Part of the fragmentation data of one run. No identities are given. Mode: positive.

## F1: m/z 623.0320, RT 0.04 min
mz,intensity
415.973,224
475.999,322
477.983,254
540.012,645
558.019,355
623.036,999

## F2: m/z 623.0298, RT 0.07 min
mz,intensity
475.985,275
477.987,285
540.004,702
623.033,999

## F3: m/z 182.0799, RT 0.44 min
mz,intensity
77.035,70
91.052,999
92.056,73
94.039,82
95.047,200
107.047,504
119.048,326
120.051,85
123.039,113
136.074,98

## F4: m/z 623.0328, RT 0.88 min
mz,intensity
215.137,243
455.988,233
540.000,927
558.010,544
623.042,999

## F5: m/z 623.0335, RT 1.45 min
mz,intensity
248.981,230
308.946,145
309.952,196
455.991,135
475.995,129
477.990,324
540.009,920
558.023,188
592.851,128
623.036,999

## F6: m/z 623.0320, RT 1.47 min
mz,intensity
310.017,108
393.973,112
475.986,189
477.000,187
477.991,366
540.002,715
541.011,280
558.022,156
580.266,121
623.036,999

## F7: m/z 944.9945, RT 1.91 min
mz,intensity
62.952,985
248.998,521
251.125,709
533.450,601
698.892,999
728.809,514
821.489,666
833.647,767
943.407,536
944.982,760

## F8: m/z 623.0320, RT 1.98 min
mz,intensity
331.948,159
393.965,250
413.973,188
475.990,389
477.986,840
540.001,757
540.059,158
541.023,429
558.010,430
623.034,999

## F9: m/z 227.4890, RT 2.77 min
mz,intensity
84.042,81
84.078,194
93.048,74
104.066,128
107.059,66
110.069,999
111.072,68
121.039,121
155.085,66
175.143,94

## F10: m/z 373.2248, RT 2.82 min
mz,intensity
110.069,410
129.100,999
136.077,253
183.110,266
197.129,282
201.121,925
215.141,406
240.133,534
371.225,323
373.223,281

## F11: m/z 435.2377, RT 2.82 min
mz,intensity
110.068,188
136.073,260
187.106,222
203.101,999
231.096,674
244.167,319
325.187,338
341.185,183
358.210,258
396.220,278

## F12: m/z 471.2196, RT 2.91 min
mz,intensity
129.100,619
185.054,428
212.099,313
215.139,566
229.154,590
244.092,404
256.129,999
273.157,596
345.104,359
468.282,351

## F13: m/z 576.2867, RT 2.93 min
mz,intensity
110.070,221
129.101,55
147.113,52
234.146,55
320.168,132
321.175,108
348.166,436
349.170,66
471.237,76
576.286,999

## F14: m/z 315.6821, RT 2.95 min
mz,intensity
84.077,220
110.069,268
120.078,234
129.099,999
173.126,279
188.073,146
197.125,142
237.133,162
253.091,142
308.096,260

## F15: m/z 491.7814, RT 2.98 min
mz,intensity
129.100,868
187.144,999
197.128,611
201.121,667
215.139,902
231.092,692
244.164,644
325.186,815
326.169,638
373.206,485

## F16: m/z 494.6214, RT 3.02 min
mz,intensity
129.100,472
175.117,208
197.126,242
215.103,183
215.136,270
263.139,203
386.179,353
399.227,188
456.292,999
457.290,284

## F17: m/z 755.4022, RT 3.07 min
mz,intensity
214.116,378
230.113,694
398.237,410
413.211,483
488.162,419
498.299,560
515.246,807
526.299,999
527.302,389
755.411,647

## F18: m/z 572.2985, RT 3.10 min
mz,intensity
129.099,447
203.100,999
229.154,819
231.096,871
313.182,588
442.228,650
456.206,566
507.269,845
507.768,461
572.299,588

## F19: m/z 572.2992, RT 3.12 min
mz,intensity
129.100,663
203.102,781
215.138,707
216.131,711
229.153,968
231.095,999
407.193,553
464.720,996
507.770,710
572.301,699

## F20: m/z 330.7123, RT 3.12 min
mz,intensity
110.068,136
120.078,234
129.101,217
136.073,232
157.107,269
174.135,297
215.135,999
226.156,150
268.177,232
285.203,426

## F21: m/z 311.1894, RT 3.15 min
mz,intensity
86.096,303
110.070,820
120.077,347
162.104,271
166.058,320
181.107,443
207.124,334
209.102,286
235.119,999
236.121,280

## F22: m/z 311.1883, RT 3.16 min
mz,intensity
110.069,602
129.101,377
138.068,180
157.131,311
166.060,203
181.108,348
207.120,218
209.102,386
235.118,999
236.120,182

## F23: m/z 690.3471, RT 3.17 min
mz,intensity
185.088,170
199.106,154
251.102,189
268.130,233
357.180,151
435.190,999
436.192,139
506.225,270
688.336,154
688.385,202

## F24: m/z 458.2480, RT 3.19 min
mz,intensity
120.078,386
185.161,504
186.121,375
201.119,646
215.137,999
226.080,375
229.118,499
229.153,535
231.166,403
280.130,500

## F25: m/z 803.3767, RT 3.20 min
mz,intensity
415.257,734
472.281,381
555.201,406
573.214,431
650.279,281
668.285,978
669.291,248
686.295,730
687.306,250
803.377,999

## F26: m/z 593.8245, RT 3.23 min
mz,intensity
229.116,818
230.119,291
263.137,631
326.135,454
344.144,262
443.213,425
470.765,312
483.329,280
535.280,418
593.824,999

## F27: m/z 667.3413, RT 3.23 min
mz,intensity
213.087,96
215.140,86
230.113,999
231.115,80
297.156,290
298.157,62
325.150,325
326.153,82
343.188,66
665.361,58

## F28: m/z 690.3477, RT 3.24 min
mz,intensity
215.136,386
244.095,228
357.180,233
387.222,999
435.191,695
440.177,295
474.260,210
553.269,219
553.297,207
688.374,427

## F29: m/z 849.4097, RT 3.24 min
mz,intensity
110.070,53
229.156,85
230.110,52
348.166,233
502.251,186
503.255,49
661.295,52
808.005,80
831.394,42
849.408,999

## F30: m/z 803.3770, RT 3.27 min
mz,intensity
415.255,731
424.215,387
472.274,295
555.205,398
559.304,374
650.277,249
668.287,999
669.291,306
686.298,654
803.376,841

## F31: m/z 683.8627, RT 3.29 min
mz,intensity
129.099,61
187.108,63
215.138,80
229.156,106
483.219,100
500.267,62
674.368,150
681.326,60
682.343,132
683.862,999

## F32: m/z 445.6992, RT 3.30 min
mz,intensity
86.094,580
110.071,759
120.079,999
129.100,664
159.089,493
187.109,411
201.122,518
215.136,757
229.116,576
229.153,437

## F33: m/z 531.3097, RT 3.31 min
mz,intensity
86.093,302
120.078,419
129.098,249
182.077,264
199.180,642
201.123,264
215.135,999
227.172,267
229.149,300
268.138,410

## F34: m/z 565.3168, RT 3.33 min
mz,intensity
120.079,254
136.073,197
166.085,191
187.108,208
201.121,272
215.135,255
229.154,240
318.131,195
563.325,181
565.318,999

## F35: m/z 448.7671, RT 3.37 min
mz,intensity
86.094,77
129.100,56
132.096,58
268.142,56
327.709,72
369.225,53
392.226,423
392.726,183
393.231,56
448.768,999

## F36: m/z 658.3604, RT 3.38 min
mz,intensity
215.137,424
279.132,828
299.167,326
415.254,244
487.259,213
508.759,234
509.262,649
656.308,492
656.334,525
658.356,999

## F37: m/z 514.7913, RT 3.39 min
mz,intensity
86.095,121
136.073,136
169.092,127
201.120,146
215.135,171
243.131,161
286.172,278
458.251,143
512.320,119
514.794,999

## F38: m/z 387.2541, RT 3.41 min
mz,intensity
129.104,233
242.190,275
247.184,283
253.164,966
263.138,999
268.175,254
270.190,573
287.217,604
290.717,554
387.252,473

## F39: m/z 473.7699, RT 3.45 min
mz,intensity
120.079,648
129.100,567
136.074,469
201.122,999
203.101,532
215.138,879
229.118,859
229.155,472
231.097,583
245.184,479

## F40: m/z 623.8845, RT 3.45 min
mz,intensity
156.074,264
229.154,163
233.164,133
261.159,125
361.170,149
390.201,123
621.316,223
622.027,999
622.327,173
623.884,366

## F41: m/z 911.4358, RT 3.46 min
mz,intensity
258.142,275
343.235,117
371.231,342
506.297,146
534.288,210
541.211,303
663.332,359
664.336,112
792.377,246
911.436,999

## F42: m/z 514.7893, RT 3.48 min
mz,intensity
86.094,237
214.116,161
215.137,999
226.080,88
243.132,666
244.138,91
357.178,200
456.246,166
460.250,210
514.788,191

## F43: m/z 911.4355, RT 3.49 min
mz,intensity
229.153,147
258.143,147
358.195,142
371.225,198
488.275,173
541.214,297
542.206,148
663.330,165
664.347,166
911.427,999

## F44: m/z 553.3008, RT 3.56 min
mz,intensity
86.095,324
129.100,612
130.084,264
147.112,269
218.149,342
258.143,516
284.122,335
297.153,999
468.363,272
496.363,332

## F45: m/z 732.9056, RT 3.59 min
mz,intensity
258.144,82
415.254,97
517.270,110
556.350,43
729.310,51
730.375,85
730.878,54
731.357,71
731.405,43
732.904,999

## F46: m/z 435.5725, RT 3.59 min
mz,intensity
86.096,262
120.079,654
132.100,297
170.057,281
213.087,341
215.137,999
394.228,302
398.166,494
416.740,332
417.238,274

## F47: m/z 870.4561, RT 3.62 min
mz,intensity
398.164,446
497.234,255
511.254,107
622.282,125
628.329,999
629.332,297
640.292,195
739.358,240
740.359,143
870.458,579

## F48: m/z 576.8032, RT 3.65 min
mz,intensity
136.076,245
212.101,235
231.062,347
345.103,294
391.199,299
404.756,657
405.255,480
484.321,999
485.324,537
574.270,285

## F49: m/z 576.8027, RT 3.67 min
mz,intensity
212.101,232
229.117,140
231.059,509
345.103,263
391.200,152
404.755,743
405.255,407
444.747,158
484.322,999
485.328,300

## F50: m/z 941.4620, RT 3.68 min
mz,intensity
211.142,117
374.207,126
411.259,95
503.246,236
531.204,130
574.317,121
703.365,125
741.345,999
742.352,381
941.462,648

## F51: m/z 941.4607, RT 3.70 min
mz,intensity
211.148,151
374.203,228
411.259,246
503.249,199
531.215,191
703.363,185
741.344,999
742.342,335
743.352,169
941.456,567

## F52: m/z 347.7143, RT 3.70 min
mz,intensity
86.093,125
110.069,735
120.080,303
132.098,146
178.135,331
223.155,944
251.148,999
252.150,169
302.166,161
344.168,348

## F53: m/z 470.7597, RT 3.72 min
mz,intensity
86.095,299
120.079,999
136.074,259
197.125,304
200.137,370
215.135,539
233.168,499
234.164,240
282.141,316
446.261,852

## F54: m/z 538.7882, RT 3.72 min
mz,intensity
86.094,212
120.079,761
215.136,143
233.163,999
234.163,184
261.157,456
295.164,154
361.181,254
474.262,333
538.789,344

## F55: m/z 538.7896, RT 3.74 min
mz,intensity
86.094,190
110.070,177
120.078,819
136.073,206
215.137,230
233.164,999
261.157,270
361.181,223
474.269,216
538.787,202

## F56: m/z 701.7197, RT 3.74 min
mz,intensity
86.094,103
120.078,147
161.092,109
172.068,70
189.085,69
228.137,81
229.158,68
256.091,72
452.250,67
701.718,999

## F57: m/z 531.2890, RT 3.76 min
mz,intensity
120.078,78
215.137,999
216.142,108
217.080,31
300.153,51
362.207,110
410.235,32
424.719,33
531.288,57

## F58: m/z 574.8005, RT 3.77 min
mz,intensity
120.080,387
166.084,474
201.120,382
215.138,293
406.238,288
420.234,269
485.309,301
492.258,283
502.770,999
503.270,631

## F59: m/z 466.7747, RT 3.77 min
mz,intensity
86.094,245
120.078,220
141.100,208
197.125,215
201.122,999
207.110,194
249.154,196
265.152,253
428.290,576
465.226,178

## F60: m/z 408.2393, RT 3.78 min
mz,intensity
120.077,390
129.100,519
183.146,356
197.162,296
254.161,310
279.167,225
326.170,999
367.241,241
373.239,193
401.236,291

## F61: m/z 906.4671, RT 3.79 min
mz,intensity
217.131,31
498.229,55
677.398,52
775.359,35
861.368,42
902.503,43
903.391,31
903.508,70
904.514,44
906.464,999

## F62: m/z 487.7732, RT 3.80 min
mz,intensity
120.077,256
129.100,97
136.076,149
199.175,137
215.137,999
242.150,99
243.132,315
245.180,146
263.138,104
356.215,130

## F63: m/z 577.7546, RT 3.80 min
mz,intensity
205.094,780
212.138,505
231.171,839
240.096,375
255.146,761
325.187,452
336.136,405
345.101,678
485.306,999
556.198,471

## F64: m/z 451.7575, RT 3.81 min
mz,intensity
173.127,999
201.122,142
229.153,76
230.076,68
237.132,82
254.159,169
302.170,59
351.699,179
384.200,117
401.229,119

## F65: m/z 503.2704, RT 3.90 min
mz,intensity
169.096,322
197.092,278
201.122,704
214.117,632
230.076,471
288.202,353
329.144,999
397.206,595
417.246,516
451.229,444

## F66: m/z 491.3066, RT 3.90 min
mz,intensity
86.094,204
120.078,184
155.080,308
203.138,999
256.128,165
263.138,332
284.124,575
383.274,202
468.364,549
486.252,293

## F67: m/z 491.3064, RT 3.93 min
mz,intensity
86.094,512
102.053,400
155.080,425
203.137,971
256.126,271
284.123,999
383.273,455
397.208,211
468.364,877
486.254,393

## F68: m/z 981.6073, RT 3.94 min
mz,intensity
425.166,32
843.367,59
843.868,37
852.110,33
861.416,31
864.914,30
877.120,35
953.434,34
979.450,36
981.607,999

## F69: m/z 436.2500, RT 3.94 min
mz,intensity
86.095,450
129.100,357
143.114,630
157.094,351
166.084,935
171.109,626
226.118,535
270.179,739
279.169,999
386.178,782

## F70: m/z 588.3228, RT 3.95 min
mz,intensity
120.080,366
215.137,116
233.163,999
234.166,128
261.157,393
390.197,115
460.250,226
573.334,463
574.335,121
588.323,396

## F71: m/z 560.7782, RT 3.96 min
mz,intensity
132.101,352
223.103,859
242.147,901
251.100,544
299.170,425
355.232,383
380.148,999
398.166,751
493.226,521
497.231,477

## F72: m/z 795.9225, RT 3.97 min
mz,intensity
229.153,226
263.136,380
264.138,96
475.243,114
585.307,303
586.305,91
792.373,99
793.423,162
794.397,170
795.922,999

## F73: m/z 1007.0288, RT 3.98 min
mz,intensity
266.143,124
487.311,309
488.310,100
843.359,101
873.441,105
880.857,102
1003.557,136
1004.517,442
1005.523,424
1007.022,999

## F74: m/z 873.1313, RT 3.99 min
mz,intensity
279.132,999
280.136,182
869.617,138
869.874,195
869.976,161
870.123,224
870.374,278
870.498,125
870.882,156
873.128,322

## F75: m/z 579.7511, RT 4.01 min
mz,intensity
120.077,285
218.148,171
223.106,180
301.149,142
464.679,163
523.207,251
576.360,278
576.859,406
577.370,163
579.752,999

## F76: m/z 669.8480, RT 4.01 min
mz,intensity
120.078,822
166.084,442
227.099,153
263.138,460
313.154,999
374.174,147
513.776,284
539.251,362
587.315,390
669.850,421

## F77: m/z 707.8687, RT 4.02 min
mz,intensity
284.193,376
295.163,465
413.239,999
415.251,656
416.257,254
424.204,270
548.308,282
576.299,607
640.324,272
707.863,369

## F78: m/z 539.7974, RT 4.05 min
mz,intensity
173.127,687
201.121,288
212.099,346
263.139,383
297.155,999
325.150,966
325.182,541
438.235,216
453.243,502
524.276,241

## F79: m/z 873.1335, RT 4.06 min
mz,intensity
279.132,999
280.137,135
458.245,123
558.307,118
866.368,120
870.130,121
870.380,260
870.865,113
871.123,219
871.625,120

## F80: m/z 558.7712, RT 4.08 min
mz,intensity
86.094,259
157.131,209
173.127,212
185.126,319
215.136,299
244.129,205
314.195,277
486.234,207
509.237,339
558.770,999

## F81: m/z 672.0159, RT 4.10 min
mz,intensity
120.080,251
136.075,260
185.164,177
205.095,177
212.138,193
215.138,250
263.137,999
264.145,290
323.172,311
669.099,207

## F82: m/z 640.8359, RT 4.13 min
mz,intensity
86.093,255
166.087,192
215.137,211
219.144,189
247.142,203
263.139,999
265.110,171
323.166,333
534.298,178
585.300,251

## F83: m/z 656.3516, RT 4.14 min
mz,intensity
120.079,458
215.136,256
230.077,373
349.152,560
350.154,252
377.143,999
436.774,189
490.228,188
592.864,185
593.363,245

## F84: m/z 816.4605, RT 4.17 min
mz,intensity
272.176,221
315.165,277
428.247,320
483.236,185
501.245,286
586.334,183
596.319,212
614.327,377
727.415,190
816.461,999

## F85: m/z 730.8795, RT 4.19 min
mz,intensity
202.081,320
259.102,373
344.189,146
372.188,451
415.257,297
562.323,108
571.342,306
572.354,105
615.353,119
730.878,999

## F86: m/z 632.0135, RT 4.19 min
mz,intensity
130.083,123
136.076,146
159.094,144
215.146,199
229.153,424
263.141,129
270.173,140
316.146,158
341.224,193
632.006,999

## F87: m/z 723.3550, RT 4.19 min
mz,intensity
229.154,936
251.103,189
316.151,999
317.153,237
401.240,223
425.769,312
429.234,941
430.237,174
509.818,499
510.317,276

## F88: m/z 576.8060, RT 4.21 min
mz,intensity
120.079,532
219.148,999
220.150,185
230.074,118
247.142,252
362.205,135
476.209,138
564.313,257
565.313,138
576.803,243

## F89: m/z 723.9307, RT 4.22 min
mz,intensity
187.142,362
229.152,819
316.151,999
317.152,220
425.773,281
429.235,786
430.236,199
509.815,572
510.317,420
723.929,544

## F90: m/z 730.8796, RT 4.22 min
mz,intensity
187.144,438
226.120,250
339.203,227
372.183,242
415.257,287
504.281,999
505.279,390
727.400,207
727.740,245
730.880,516

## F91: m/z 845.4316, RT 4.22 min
mz,intensity
415.258,442
562.325,242
705.277,181
787.405,172
839.875,186
843.126,396
843.380,491
843.618,604
843.879,446
845.433,999

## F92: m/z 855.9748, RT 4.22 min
mz,intensity
612.303,270
629.300,207
821.381,162
852.129,178
852.454,177
853.107,217
853.388,180
853.458,212
853.526,257
855.970,999

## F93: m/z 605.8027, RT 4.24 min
mz,intensity
120.078,999
166.083,380
199.177,209
227.102,240
227.176,185
229.152,358
313.157,247
428.283,176
446.189,250
539.253,301

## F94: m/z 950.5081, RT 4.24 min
mz,intensity
116.071,272
614.326,238
632.348,295
729.393,999
730.396,334
731.411,330
732.393,202
876.459,341
877.466,273
891.473,265

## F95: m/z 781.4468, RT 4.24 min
mz,intensity
185.163,288
213.158,266
229.153,999
230.161,223
342.203,265
525.304,368
526.305,241
535.293,215
553.295,514
781.444,307

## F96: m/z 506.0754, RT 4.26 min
mz,intensity
86.092,177
120.078,274
129.100,325
147.113,168
171.112,238
187.143,999
199.178,325
215.136,211
217.130,203
229.116,240

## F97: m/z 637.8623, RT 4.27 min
mz,intensity
219.148,682
247.143,999
460.247,204
514.793,235
543.801,371
573.331,260
574.342,131
579.319,388
579.815,181
637.855,625

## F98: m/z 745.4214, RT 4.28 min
mz,intensity
272.175,859
297.154,383
300.169,325
315.163,391
428.250,288
483.231,413
501.242,310
596.323,222
614.331,345
745.426,999

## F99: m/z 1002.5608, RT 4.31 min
mz,intensity
486.267,169
517.301,152
669.343,151
687.346,316
782.420,566
783.431,150
800.429,301
801.429,145
913.507,323
1002.562,999

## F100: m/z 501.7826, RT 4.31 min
mz,intensity
159.089,999
159.113,326
160.089,398
187.103,163
203.135,296
215.140,160
272.174,389
300.171,208
373.186,631
486.283,212

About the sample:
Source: Homo sapiens
Mass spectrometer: maXis
Study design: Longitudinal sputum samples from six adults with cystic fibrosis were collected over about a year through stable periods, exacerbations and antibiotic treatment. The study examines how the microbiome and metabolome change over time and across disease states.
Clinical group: cystic fibrosis
Extract: ethyl acetate and methanol
Method: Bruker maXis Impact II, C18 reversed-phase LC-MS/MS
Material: sputum
Dataset: Longitudinal CF Sputum Samples
Accession: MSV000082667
